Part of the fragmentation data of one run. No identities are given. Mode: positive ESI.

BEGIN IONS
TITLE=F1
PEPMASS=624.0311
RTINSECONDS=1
622.0284 100
540.0034 12
477.9876 6
558.0172 4
475.9904 4
455.9876 3
624.0315 3
393.9684 2
END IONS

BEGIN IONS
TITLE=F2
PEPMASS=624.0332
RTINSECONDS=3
622.0287 100
540.0051 14
477.9887 5
558.0186 4
475.9937 3
393.9723 3
455.9872 3
624.0301 2
END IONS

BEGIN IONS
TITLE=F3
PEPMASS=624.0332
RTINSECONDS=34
622.0286 100
540.0059 13
477.9900 6
558.0139 5
393.9717 3
475.9912 3
415.9712 3
624.0311 3
351.9629 2
413.9759 2
END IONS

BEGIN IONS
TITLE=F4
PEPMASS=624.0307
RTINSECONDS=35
622.0289 100
540.0044 11
477.9892 5
558.0169 5
393.9687 3
624.0308 3
455.9872 3
475.9937 3
541.0090 3
END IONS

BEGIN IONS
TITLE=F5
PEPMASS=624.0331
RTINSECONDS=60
622.0284 100
540.0057 14
558.0139 6
477.9885 5
393.9705 4
475.9946 4
455.9881 3
624.0306 3
413.9739 2
331.9519 2
END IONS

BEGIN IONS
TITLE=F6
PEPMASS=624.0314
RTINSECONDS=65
622.0285 100
540.0059 14
477.9881 7
558.0165 6
455.9857 3
475.9924 3
413.9780 3
393.9695 3
415.9720 2
624.0333 2
END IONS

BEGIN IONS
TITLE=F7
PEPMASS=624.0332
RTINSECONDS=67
622.0287 100
540.0038 15
477.9894 5
558.0139 5
475.9947 4
393.9691 3
624.0268 3
455.9850 3
413.9778 2
415.9716 2
END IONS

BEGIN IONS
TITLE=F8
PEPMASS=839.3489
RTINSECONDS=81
839.3547 100
477.2083 51
530.2119 31
390.1831 28
606.2440 25
207.1117 23
366.1753 23
473.2078 22
663.2691 21
186.0901 21
646.2534 21
217.0656 20
516.1887 20
589.2322 20
235.1081 19
605.2504 19
642.0752 19
639.2794 19
459.1886 18
685.5470 18
622.0234 18
418.8641 18
260.1240 17
187.0693 17
548.2067 17
432.1907 16
607.2519 16
218.0754 16
END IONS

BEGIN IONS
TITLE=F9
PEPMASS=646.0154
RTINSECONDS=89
644.0069 100
319.8824 13
446.9060 13
426.0142 11
328.0172 11
529.0688 11
502.5206 11
433.4279 10
449.0754 10
452.3753 10
628.0322 10
291.9105 10
198.0797 10
310.9787 10
387.2292 10
388.9229 10
395.1649 10
403.0811 10
418.9454 10
539.9969 10
445.8086 9
149.0506 9
453.5317 9
466.0778 9
504.1012 9
626.8656 9
472.9652 9
519.5355 9
END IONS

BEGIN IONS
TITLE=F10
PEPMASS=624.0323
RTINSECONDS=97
622.0291 100
540.0060 13
477.9868 4
558.0167 4
393.9702 4
475.9919 3
624.0329 2
455.9850 2
415.9725 2
END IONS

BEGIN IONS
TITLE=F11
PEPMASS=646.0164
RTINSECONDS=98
644.0061 100
395.8496 13
225.1084 12
449.8095 11
475.8739 11
546.9890 10
525.8829 10
321.1116 10
600.5829 10
211.1510 10
441.1313 9
487.3212 9
416.0744 9
398.4355 9
409.1855 9
123.9902 9
346.8357 9
183.1538 9
259.0347 9
310.1580 9
391.1516 9
400.7629 9
429.2408 9
447.4489 8
459.0797 8
476.0910 8
308.1738 8
420.3805 8
END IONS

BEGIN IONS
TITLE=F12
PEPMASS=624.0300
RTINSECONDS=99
622.0291 100
540.0058 15
477.9882 5
558.0134 4
475.9924 4
393.9724 3
455.9859 2
624.0319 2
413.9748 2
END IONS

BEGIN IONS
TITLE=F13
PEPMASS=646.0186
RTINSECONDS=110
644.0079 100
540.9821 11
256.9695 11
474.8929 10
533.2149 10
136.0606 10
457.5413 10
359.2690 10
381.8860 10
377.2641 9
388.3499 9
420.4619 9
79.9077 9
526.9191 8
327.2605 8
373.9162 8
441.4487 8
450.3919 8
464.8284 8
486.7806 8
428.4537 8
152.0517 8
406.7773 8
483.5367 8
508.5119 8
562.0181 8
640.9706 8
149.0602 8
END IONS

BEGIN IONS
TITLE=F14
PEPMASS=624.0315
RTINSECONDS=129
622.0286 100
540.0056 14
558.0145 6
477.9904 6
393.9704 4
475.9933 3
331.9527 3
455.9862 3
415.9714 3
413.9746 3
624.0292 3
541.0103 2
END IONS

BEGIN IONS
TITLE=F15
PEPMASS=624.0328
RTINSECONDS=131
622.0286 100
540.0043 12
477.9900 6
475.9935 4
558.0172 3
393.9696 3
624.0330 3
455.9839 3
END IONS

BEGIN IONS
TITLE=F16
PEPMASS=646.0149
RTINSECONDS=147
644.0071 100
173.1061 12
198.0881 12
539.4931 12
622.0530 12
395.4855 12
388.0836 11
501.4684 11
612.3359 11
539.1234 11
157.0921 11
641.3240 10
487.2598 10
493.8232 10
494.4116 10
316.9030 10
528.3094 10
370.9016 10
509.3116 10
215.1054 10
511.9875 10
110.0661 9
424.9055 9
602.0423 9
270.9337 9
396.7055 9
461.2743 9
493.2926 9
END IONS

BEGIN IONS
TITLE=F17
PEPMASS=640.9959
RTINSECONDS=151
602.0259 100
136.0616 83
439.3861 62
474.6852 61
442.0592 55
528.0810 54
555.8504 53
406.9386 52
472.9527 52
573.8572 52
578.1992 52
406.8663 52
470.7392 52
385.0278 50
539.0082 50
310.9579 49
353.1432 49
464.9193 49
159.0765 48
195.0996 48
449.9028 48
131.0011 47
416.8912 47
459.0161 47
523.3216 47
397.9117 45
568.3069 45
637.9922 45
END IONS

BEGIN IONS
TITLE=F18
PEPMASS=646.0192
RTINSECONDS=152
644.0087 100
245.1094 30
323.2087 16
292.9964 16
370.1892 15
608.9477 14
535.6634 14
429.1339 14
401.4528 14
398.1737 14
340.9493 13
360.2925 13
441.1734 13
491.1778 13
502.9360 13
185.0950 13
498.8159 13
471.8625 13
628.2571 13
301.9380 13
527.1940 13
545.2918 13
475.2363 12
181.0858 12
451.7875 12
532.1454 12
362.3960 12
388.8173 12
END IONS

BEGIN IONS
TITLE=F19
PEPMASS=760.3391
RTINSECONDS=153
760.3364 100
213.0856 98
129.1012 73
185.0918 72
183.1454 53
326.1700 50
196.0605 48
249.1098 42
377.2012 42
478.2525 37
185.1254 33
454.2197 29
230.1487 29
243.1073 29
291.1343 25
442.1550 23
378.1924 23
212.1378 23
231.0980 21
752.8015 21
339.2006 21
308.1590 20
167.0806 20
303.2085 19
460.1667 19
328.1036 19
359.1938 18
475.1578 18
END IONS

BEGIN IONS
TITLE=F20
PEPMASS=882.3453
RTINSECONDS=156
882.3465 100
476.1972 88
227.1018 48
235.1078 38
477.2040 38
199.1068 32
371.1563 28
777.2910 19
292.1273 18
458.1790 16
690.2731 15
543.2040 14
284.1250 14
633.2502 14
634.2468 14
759.2969 13
468.1797 13
399.1427 13
648.2388 13
864.3316 13
504.2111 13
389.1437 12
441.1622 12
207.1138 12
400.1519 11
591.2261 11
741.3187 11
778.3073 11
END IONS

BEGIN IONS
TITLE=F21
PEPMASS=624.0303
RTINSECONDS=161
622.0289 100
540.0049 15
477.9872 7
558.0126 6
393.9704 4
475.9940 4
413.9786 3
624.0332 3
541.0050 3
455.9861 3
269.9370 2
351.9614 2
415.9718 2
331.9531 2
END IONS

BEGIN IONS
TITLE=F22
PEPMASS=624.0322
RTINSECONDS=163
622.0295 100
540.0055 11
558.0142 4
477.9865 3
475.9909 3
393.9716 3
624.0284 3
415.9730 3
541.0081 2
455.9881 2
413.9753 2
END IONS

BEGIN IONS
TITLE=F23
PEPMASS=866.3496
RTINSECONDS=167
460.2033 100
866.3538 78
761.3156 38
762.3224 29
633.2511 27
356.1708 22
207.1126 21
227.1038 21
284.1248 20
407.1576 19
342.1328 18
634.2601 18
355.1611 18
504.2141 17
461.2058 17
327.1641 16
235.1057 15
704.2870 15
615.2476 14
363.1666 14
399.1524 14
632.2446 14
743.2917 14
764.2936 13
217.0920 13
228.1054 12
424.1864 12
528.2261 12
END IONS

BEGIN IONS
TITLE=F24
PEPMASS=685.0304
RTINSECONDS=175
622.0267 100
623.0281 37
213.0882 31
185.0923 31
266.1644 27
110.0714 27
626.7114 24
129.1020 23
183.1445 23
575.6939 23
348.1874 22
216.1062 22
485.1688 22
196.0576 21
195.0800 21
555.9823 20
634.6934 18
302.2043 17
393.7263 17
380.1305 17
166.0629 16
262.1093 16
427.1694 16
435.2305 16
540.0061 16
593.7500 16
605.1277 16
452.1258 16
END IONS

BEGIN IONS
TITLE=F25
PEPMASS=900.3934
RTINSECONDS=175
528.1933 100
884.3800 65
727.2821 64
656.2558 63
413.1628 62
205.1197 61
820.3650 58
284.1247 52
463.2241 41
244.0963 41
143.1144 36
385.1754 36
386.2010 36
641.2838 36
820.8589 35
884.8803 35
482.1876 34
133.0602 34
213.0855 34
110.0704 32
657.2512 32
832.3657 32
602.2313 30
276.1570 30
545.2199 30
691.2938 29
101.0662 28
885.8801 27
END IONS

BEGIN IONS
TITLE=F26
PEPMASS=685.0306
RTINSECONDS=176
622.0286 100
185.0932 33
623.0309 26
482.2272 18
539.9833 14
110.0680 14
156.0760 14
251.1442 13
466.2245 13
183.1453 13
308.1638 13
446.1829 12
615.9969 12
447.8534 12
633.7462 12
599.2281 11
665.5085 11
678.7689 11
356.1039 11
395.1809 11
451.3518 11
624.0098 11
514.4494 11
479.0488 11
468.1413 11
680.7926 10
379.7007 10
407.6855 10
END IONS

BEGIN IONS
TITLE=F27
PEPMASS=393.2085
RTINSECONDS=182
393.2089 100
270.0826 11
247.9306 11
120.0886 10
166.9249 10
311.1615 9
289.9790 9
290.9898 9
218.8609 9
264.9697 9
267.9315 9
151.0229 9
173.1009 9
290.9253 9
194.1167 9
235.1083 9
275.1147 9
268.0064 8
345.1996 8
172.9883 8
243.9279 8
304.1379 8
354.0188 8
365.2202 8
185.9549 8
232.0319 8
327.8696 8
195.0912 8
END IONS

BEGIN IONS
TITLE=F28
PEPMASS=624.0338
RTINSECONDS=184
622.0286 100
540.0071 16
477.9880 6
558.0153 4
393.9714 4
413.9788 3
475.9907 3
455.9859 2
624.0328 2
END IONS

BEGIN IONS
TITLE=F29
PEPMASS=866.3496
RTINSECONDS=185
460.2061 100
866.3497 57
227.1031 47
199.1085 36
633.2496 30
284.1223 27
442.1852 24
843.8782 24
777.3138 21
373.1335 17
576.2529 17
829.3386 16
407.1513 16
213.0877 16
399.1500 16
829.3946 15
242.1118 14
461.2033 14
207.1097 14
844.8924 13
690.2800 13
216.0962 13
208.1154 12
274.1075 12
845.4561 12
543.2105 12
606.0143 12
829.7273 12
END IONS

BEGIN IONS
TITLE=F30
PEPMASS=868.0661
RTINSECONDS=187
213.0866 100
227.1002 57
460.1979 51
326.1735 46
843.4199 43
185.0948 37
371.1558 36
726.3225 35
866.3470 33
196.0637 33
454.2365 32
868.0617 30
360.1298 28
216.0997 27
835.3560 27
461.2192 26
823.3520 26
728.2786 26
455.2327 26
298.1725 25
639.2872 25
102.0519 24
133.0583 23
242.1436 23
551.2468 23
298.1081 23
527.2412 23
199.1116 22
END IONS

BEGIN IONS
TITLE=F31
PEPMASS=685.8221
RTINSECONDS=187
622.0300 100
623.0292 17
528.1953 16
129.1037 14
473.5327 13
624.0128 13
658.7335 12
619.2703 11
201.0121 11
529.5776 11
412.7768 11
472.9569 10
683.6519 10
507.7769 10
102.0915 10
201.1024 10
271.0714 10
509.8150 10
372.1140 10
540.0082 10
606.6858 10
454.3632 10
106.0506 9
110.0808 9
126.0532 9
131.1105 9
214.1230 9
240.1014 9
END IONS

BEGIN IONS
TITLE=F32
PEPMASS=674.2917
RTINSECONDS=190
207.1125 100
235.1050 31
414.1622 25
259.0883 25
258.1109 18
415.1662 17
267.1001 16
205.0952 16
378.1361 15
527.2453 15
169.1333 14
203.0983 14
111.0769 14
156.0735 14
208.1109 14
557.2587 14
366.1678 13
292.1293 13
177.1027 13
231.0951 13
366.1374 13
110.0700 13
598.2794 13
622.2899 13
241.0844 12
120.0790 12
344.8594 12
351.1765 11
END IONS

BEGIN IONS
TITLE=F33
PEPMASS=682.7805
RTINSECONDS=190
622.0284 100
185.0910 20
623.0331 20
213.0849 20
196.0596 18
183.1507 17
520.1710 17
485.1885 15
171.0759 14
217.0787 13
454.2235 13
227.0697 12
425.1247 12
230.1472 12
256.1281 12
266.1468 12
211.1453 12
367.6623 11
527.2021 10
564.5504 10
621.2580 10
504.2891 10
567.7326 10
595.4728 10
167.0779 10
226.0769 10
319.0536 10
543.2765 10
END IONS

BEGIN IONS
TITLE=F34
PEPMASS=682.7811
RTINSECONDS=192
622.0284 100
213.0869 47
185.0970 30
623.0203 27
181.0617 14
205.1178 14
226.0753 13
189.0864 13
129.0991 12
575.2548 11
187.0775 11
156.0760 11
279.0890 10
514.9235 10
669.3220 10
538.7863 10
628.5763 10
485.8657 10
221.1250 9
320.1104 9
563.2367 9
632.4593 9
168.0712 9
196.0720 9
171.0713 9
209.0567 9
536.8939 9
584.7065 9
END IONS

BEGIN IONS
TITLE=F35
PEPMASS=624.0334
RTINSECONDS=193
622.0279 100
540.0039 15
558.0164 5
477.9881 5
393.9702 3
455.9872 3
475.9941 3
413.9761 2
624.0315 2
541.0054 2
END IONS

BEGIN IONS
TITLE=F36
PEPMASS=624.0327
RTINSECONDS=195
622.0283 100
540.0044 12
477.9897 5
558.0173 5
624.0310 3
393.9713 3
475.9953 3
413.9773 2
415.9713 2
455.9867 2
END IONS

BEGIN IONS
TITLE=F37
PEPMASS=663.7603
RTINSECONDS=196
622.0281 100
185.0968 27
187.1425 21
658.2349 18
188.1024 18
494.1771 17
129.1019 16
275.3247 15
393.7186 15
616.3069 15
534.6942 15
584.7400 14
402.2067 14
311.1227 14
498.5580 14
215.1404 14
538.7169 14
600.7396 13
467.6541 13
516.8181 13
121.0624 13
569.2938 13
387.1941 13
426.6965 13
476.1357 12
655.2522 12
474.9845 12
193.1279 12
END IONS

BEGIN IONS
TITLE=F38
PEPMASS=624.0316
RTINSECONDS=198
622.0296 100
540.0050 13
477.9897 6
558.0156 5
393.9698 4
624.0257 3
455.9867 3
475.9946 3
END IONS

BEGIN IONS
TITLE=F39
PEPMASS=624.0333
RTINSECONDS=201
622.0288 100
540.0046 14
477.9893 6
558.0139 5
475.9964 4
624.0374 3
393.9691 3
541.0061 3
413.9759 3
455.9889 3
415.9735 2
END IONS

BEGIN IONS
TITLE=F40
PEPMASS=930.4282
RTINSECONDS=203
205.1177 100
213.0856 36
829.0396 30
304.1860 30
843.8923 29
829.3672 24
187.1076 24
844.8952 20
356.1441 20
129.1013 19
185.0918 17
726.3394 17
844.3913 17
326.1687 17
159.1129 16
133.0606 16
244.0883 15
829.6949 15
373.1320 15
830.3866 14
862.7297 14
416.1699 14
862.3896 13
101.0710 13
444.1682 12
600.2206 12
845.3752 12
454.2296 12
END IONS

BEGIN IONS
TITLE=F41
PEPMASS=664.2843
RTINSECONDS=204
622.0245 100
185.0902 48
155.0814 18
196.0653 16
540.0065 14
623.0306 13
380.1188 12
503.7172 12
194.0862 12
478.0822 11
315.0987 11
469.3711 11
144.1040 11
525.8329 11
531.1815 11
523.2985 11
565.2363 11
485.2674 10
117.1011 10
167.0802 10
261.1404 10
326.1760 10
448.6743 10
369.1253 10
524.1703 10
337.1526 10
397.1774 10
443.8275 10
END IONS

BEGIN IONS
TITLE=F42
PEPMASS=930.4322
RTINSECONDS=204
205.1180 100
326.1721 44
213.0864 40
930.4354 38
454.2272 37
829.3690 25
159.1125 23
187.1073 22
304.1842 20
129.1003 19
185.0931 19
862.0645 19
891.4122 18
327.1731 18
843.8955 18
183.1492 18
726.3296 18
298.1751 17
844.3914 17
844.8855 16
825.3984 14
171.1154 14
830.0366 14
101.0685 14
118.0851 14
244.0951 13
655.2964 13
568.2728 13
END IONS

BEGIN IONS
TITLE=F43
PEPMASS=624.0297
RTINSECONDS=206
622.0292 100
540.0062 11
477.9897 6
558.0159 4
475.9944 4
624.0332 3
455.9879 3
415.9709 3
393.9709 2
END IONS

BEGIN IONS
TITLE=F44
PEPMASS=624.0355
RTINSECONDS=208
622.0293 100
540.0053 13
477.9887 8
558.0182 5
624.0332 4
475.9920 4
455.9877 4
393.9676 4
413.9742 3
415.9698 3
541.0023 2
331.9535 2
END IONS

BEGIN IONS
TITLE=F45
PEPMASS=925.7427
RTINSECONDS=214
205.1170 100
531.2067 32
185.0912 27
399.1422 26
880.3903 25
213.0846 22
326.1678 21
824.6835 20
879.8843 19
815.8689 18
284.1242 17
118.0845 17
454.2275 16
304.1861 16
801.3358 16
159.1098 15
643.2410 15
359.1161 14
642.2363 14
187.0735 14
713.2701 13
514.1780 13
568.2654 12
244.0935 12
129.1008 12
717.3283 10
816.3589 10
187.1061 10
END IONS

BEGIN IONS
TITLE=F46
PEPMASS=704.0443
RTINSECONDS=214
213.0865 100
185.0910 92
205.1188 57
183.1477 57
193.1308 47
159.1115 44
242.1495 43
118.0834 36
196.0581 35
187.1064 32
675.2764 30
644.0103 29
125.0694 28
171.0740 27
527.7021 27
298.1723 26
225.1004 24
266.1498 21
186.0932 21
212.1390 21
198.0848 21
529.2066 21
129.1032 21
282.1161 21
259.0934 21
326.1708 20
486.1841 19
528.1905 19
END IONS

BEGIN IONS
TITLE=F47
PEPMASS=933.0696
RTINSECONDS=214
205.1174 100
159.1118 45
879.8846 41
213.0847 39
528.1891 39
880.3774 35
656.2510 33
413.1680 32
829.3503 27
454.2263 26
326.1729 25
727.2977 24
880.8902 23
284.1229 20
830.0064 19
343.1971 17
187.1080 17
529.1920 17
829.6929 17
871.8883 17
304.1848 17
185.0897 17
374.1316 16
315.1227 16
298.1750 16
231.1001 15
545.2147 15
657.2500 15
END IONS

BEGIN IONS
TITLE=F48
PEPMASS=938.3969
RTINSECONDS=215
219.1330 100
205.1166 43
213.0871 30
326.1687 22
173.1260 19
884.8925 18
284.1237 16
885.3870 16
159.1123 15
185.0919 15
820.8643 14
196.0613 14
413.1644 14
528.1915 14
187.1049 13
454.2242 13
884.3808 12
132.0994 12
827.3633 12
820.3531 11
727.2810 11
640.7888 10
183.1509 9
656.2538 9
832.3533 9
529.1942 9
304.1841 9
101.0680 9
END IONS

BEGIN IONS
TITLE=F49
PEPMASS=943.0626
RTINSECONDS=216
213.0872 100
205.1178 77
943.0536 63
185.0926 50
454.2326 47
326.1674 43
899.0381 33
905.0529 31
308.1585 27
214.0865 22
528.1937 22
219.1288 22
828.3276 22
730.2842 21
866.6772 20
211.1452 19
833.0082 19
167.0819 19
810.1165 19
830.9952 19
529.1904 18
832.6751 18
132.1003 18
624.2189 18
849.3380 18
414.1868 17
755.8264 17
196.0645 17
END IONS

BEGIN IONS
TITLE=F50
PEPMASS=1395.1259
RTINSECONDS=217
1395.1263 100
454.2245 41
1030.4532 38
1031.4456 31
326.1694 31
413.1691 21
1386.0708 18
1293.5522 17
284.1245 16
205.1205 16
373.1397 16
316.1293 15
826.3611 15
828.3744 15
185.0881 15
356.1999 15
343.1884 15
1234.5371 15
1292.5481 15
510.2024 15
1158.4893 15
827.3478 15
528.1982 14
568.2666 14
244.0901 14
669.3191 14
1086.4688 14
213.0809 14
END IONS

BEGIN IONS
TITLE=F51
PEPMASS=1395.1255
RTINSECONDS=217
1395.1218 100
1030.4639 74
454.2306 72
213.0868 61
1042.4373 49
1292.5459 42
413.1783 40
1293.0626 35
747.3591 34
1207.9999 33
1386.1138 32
1293.5573 32
1294.0458 30
1031.4796 30
1158.4935 30
618.3118 29
779.8722 29
1386.6445 29
1244.5945 28
1336.6062 27
1294.5555 26
827.3496 25
1159.4996 24
1288.5308 24
1388.1108 24
611.2289 24
528.1771 23
656.2560 23
END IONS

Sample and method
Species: Mus musculus
Acquired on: maXis
Preparation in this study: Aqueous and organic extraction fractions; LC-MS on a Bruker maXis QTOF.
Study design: Control mouse dataset with aqueous (A) and organic (B) extraction fractions of numbered samples, plus chow, stool, control and QC samples. Runs are triplicate injections of each sample.
Extract: aqueous
Study: Mouse dataset
MassIVE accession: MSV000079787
